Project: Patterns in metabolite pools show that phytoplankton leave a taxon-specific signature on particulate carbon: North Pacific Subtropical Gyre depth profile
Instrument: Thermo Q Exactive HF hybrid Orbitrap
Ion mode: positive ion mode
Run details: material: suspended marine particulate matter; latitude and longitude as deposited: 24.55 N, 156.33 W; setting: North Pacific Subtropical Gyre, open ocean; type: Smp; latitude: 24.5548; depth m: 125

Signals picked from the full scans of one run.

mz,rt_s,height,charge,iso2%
211.097,239,2.7e4,-,-
162.055,239,7.2e4,-,-
113.024,239,1.2e5,-,-
192.062,239,9.6e4,-,-
290.160,239,3.9e4,-,-
312.142,239,3.5e4,-,-
372.225,239,3.2e4,-,-
503.770,240,7.9e4,2,-
243.123,241,5.5e4,-,-
365.229,241,4.4e4,-,-
411.213,241,2.7e4,-,-
283.115,241,2.6e4,-,-
403.216,242,4.3e4,2,-
306.191,242,3.4e4,-,-
207.159,242,2.5e4,-,-
229.141,242,2.7e4,-,-
427.563,243,3.7e4,-,-
329.150,243,3.6e4,-,-
404.563,243,2.8e4,3,-
350.218,245,2.4e5,1,-
515.781,245,2.8e4,-,-
304.166,245,2.5e4,-,-
287.149,245,2.2e5,1,-
327.142,245,6.6e4,-,-
229.107,245,3.2e4,-,-
637.342,246,4.8e4,2,-
328.721,247,4.7e4,2,-
476.307,248,5.6e4,-,-
343.137,248,1.8e5,1,-
338.181,248,4.0e4,-,-
366.213,248,4.6e4,-,-
321.155,248,3.4e4,-,-
144.138,248,3.1e4,-,-
572.768,248,2.7e4,-,-
279.171,249,1.6e5,1,-
520.278,249,3.3e4,-,-
460.277,249,2.9e4,-,-
373.245,250,4.1e4,-,-
257.136,250,6.5e4,-,-
345.153,251,3.4e4,-,-
320.724,252,1.6e5,2,-
287.149,252,8.3e4,-,-
324.863,252,4.0e4,-,-
376.719,252,3.9e4,-,-
507.208,252,3.6e4,-,-
350.202,252,2.9e4,-,-
99.014,252,2.5e4,-,-
272.186,253,5.2e4,-,-
379.232,253,2.9e4,-,-
405.135,254,2.2e5,1,-
382.150,254,1.4e5,-,-
252.080,254,9.4e4,-,-
369.215,254,4.7e4,3,-
332.675,254,3.6e4,-,-
239.553,254,3.5e4,-,-
223.578,254,3.4e4,-,-
384.162,255,1.6e5,1,-
231.567,255,9.9e4,-,-
377.146,255,6.0e4,-,-
527.265,255,1.0e5,2,-
241.102,255,4.8e4,-,-
405.176,255,1.9e5,1,-
153.128,255,4.2e4,-,-
280.195,255,3.2e4,-,-
468.245,256,8.2e4,1,-
445.169,256,3.5e4,-,-
363.185,256,2.7e4,-,-
135.117,256,3.5e4,-,-
213.146,257,3.4e4,-,-
191.164,257,1.2e5,-,-
153.055,257,1.0e5,-,-
344.870,258,8.3e4,3,-
330.109,258,3.1e4,-,-
832.376,259,2.8e4,2,-
375.232,259,8.5e4,2,-
426.217,259,4.8e4,2,-
127.039,260,2.6e5,-,-
392.240,260,4.1e4,2,-
370.208,260,8.0e4,-,-
375.163,260,4.2e4,-,-
479.211,260,3.4e4,-,-
343.137,260,2.9e4,-,-
371.132,261,1.0e5,1,-
394.208,261,7.7e4,-,-
379.197,261,5.1e4,3,-
366.176,261,3.4e4,-,-
440.213,261,3.2e4,-,-
474.255,261,2.7e4,-,-
391.560,262,3.2e4,3,-
371.266,262,1.0e5,-,-
379.180,262,7.1e4,2,-
393.248,262,2.9e4,-,-
441.733,263,5.4e4,2,-
442.267,264,2.7e4,-,-
223.131,264,2.7e4,-,-
183.138,265,4.2e4,-,-
470.260,265,4.5e4,-,-
421.771,265,4.4e4,2,-
373.222,265,4.0e4,2,-
407.192,265,3.9e4,-,-
